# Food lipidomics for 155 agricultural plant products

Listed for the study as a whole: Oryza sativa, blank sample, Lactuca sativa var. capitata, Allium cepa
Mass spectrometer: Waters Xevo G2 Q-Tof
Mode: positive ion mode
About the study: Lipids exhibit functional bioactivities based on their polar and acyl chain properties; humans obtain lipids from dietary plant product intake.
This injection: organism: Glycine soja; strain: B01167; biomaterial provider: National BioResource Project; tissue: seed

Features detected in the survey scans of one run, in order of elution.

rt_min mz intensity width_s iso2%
0.19 193.149 5.8e2 2 -
0.19 255.128 5.8e2 2 -
0.20 267.154 8.2e2 2 -
0.20 297.167 5.8e2 4 -
0.20 157.087 1.2e3 5 -
0.20 228.199 1.2e3 3 -
0.20 213.113 1.2e3 6 -
0.20 237.147 7.0e2 4 -
0.21 229.143 1.7e3 2 -
0.21 269.177 1.0e3 2 -
0.21 255.159 1.3e3 15 -
0.21 283.163 6.9e2 3 -
0.21 225.146 5.7e2 3 -
0.22 243.124 8.4e2 19 -
0.22 311.181 7.9e2 2 -
0.22 318.190 7.6e2 3 -
0.22 129.105 7.0e2 3 -
0.22 313.199 6.5e2 1 -
0.22 227.204 5.8e2 6 -
0.23 867.200 1.3e3 9 -
0.23 267.118 9.4e2 9 -
0.23 239.068 8.7e2 6 -
0.23 295.151 6.3e2 4 -
0.25 283.096 2.1e3 4 -
0.25 130.099 2.1e3 5 -
0.25 269.111 1.3e3 4 -
0.25 281.078 1.2e3 4 -
0.25 273.074 9.8e2 10 -
0.25 258.130 7.1e2 8 -
0.25 367.147 6.3e2 10 -
0.25 127.042 5.8e2 5 -
0.29 193.146 1.5e3 10 -
0.29 173.079 1.1e3 7 -
0.29 135.102 9.9e2 11 -
0.29 309.118 6.3e2 10 -
0.31 447.132 1.8e3 7 -
0.31 123.046 1.5e3 7 -
0.31 251.125 1.3e3 12 -
0.31 441.251 1.2e3 7 -
0.31 123.079 1.2e3 10 -
0.31 287.058 1.1e3 10 -
0.31 207.135 8.9e2 9 -
0.31 193.123 8.5e2 15 -
0.31 465.098 8.0e2 11 -
0.31 117.092 6.4e2 10 -
0.31 229.107 5.8e2 11 -
0.31 391.278 5.8e2 13 -
0.35 163.135 1.8e3 7 -
0.35 269.139 1.4e3 10 -
0.35 115.076 1.3e3 12 -
0.35 631.278 1.2e3 10 -
0.35 211.097 1.2e3 16 -
0.35 253.147 9.3e2 13 -
0.35 153.091 8.5e2 9 -
0.35 577.139 8.0e2 10 -
0.35 234.137 6.5e2 10 -
0.38 169.120 6.8e2 9 -
0.39 229.147 1.3e3 13 -
0.39 213.150 1.0e3 10 -
0.39 269.249 8.9e2 5 -
0.39 197.153 7.1e2 4 -
0.39 193.128 6.7e2 9 -
0.41 223.131 1.1e3 4 -
0.41 239.160 9.3e2 13 -
0.41 214.181 8.7e2 6 -
0.41 246.175 7.8e2 18 -
0.41 272.154 7.2e2 14 -
0.41 143.111 6.2e2 4 -
0.41 304.174 6.1e2 4 -
0.41 255.196 5.7e2 6 -
0.42 227.202 1.2e3 7 -
0.42 139.077 9.9e2 6 -
0.42 273.176 7.1e2 8 -
0.43 351.211 1.9e3 1 -
0.43 260.150 1.1e3 10 -
0.43 188.962 8.9e2 11 -
0.43 271.156 8.6e2 5 -
0.43 181.124 8.4e2 5 -
0.43 205.088 7.8e2 5 -
0.43 245.140 7.4e2 6 -
0.43 187.097 6.7e2 2 -
0.43 235.170 6.7e2 5 -
0.43 226.181 2.2e3 7 -
0.43 167.108 1.4e3 2 -
0.43 286.154 8.8e2 3 -
0.43 223.171 8.6e2 9 -
0.43 183.139 7.9e2 3 -
0.43 269.179 7.9e2 5 -
0.43 255.126 7.1e2 6 -
0.43 213.146 6.7e2 8 -
0.43 185.120 1.1e3 14 -
0.43 241.143 9.1e2 2 -
0.43 149.019 7.4e2 9 -
0.44 244.193 1.0e3 6 -
0.44 119.090 9.3e2 2 -
0.44 267.151 8.6e2 3 -
0.44 211.169 7.9e2 9 -
0.44 227.207 7.1e2 6 -
0.44 229.111 5.8e2 5 -
0.44 113.061 5.7e2 4 -
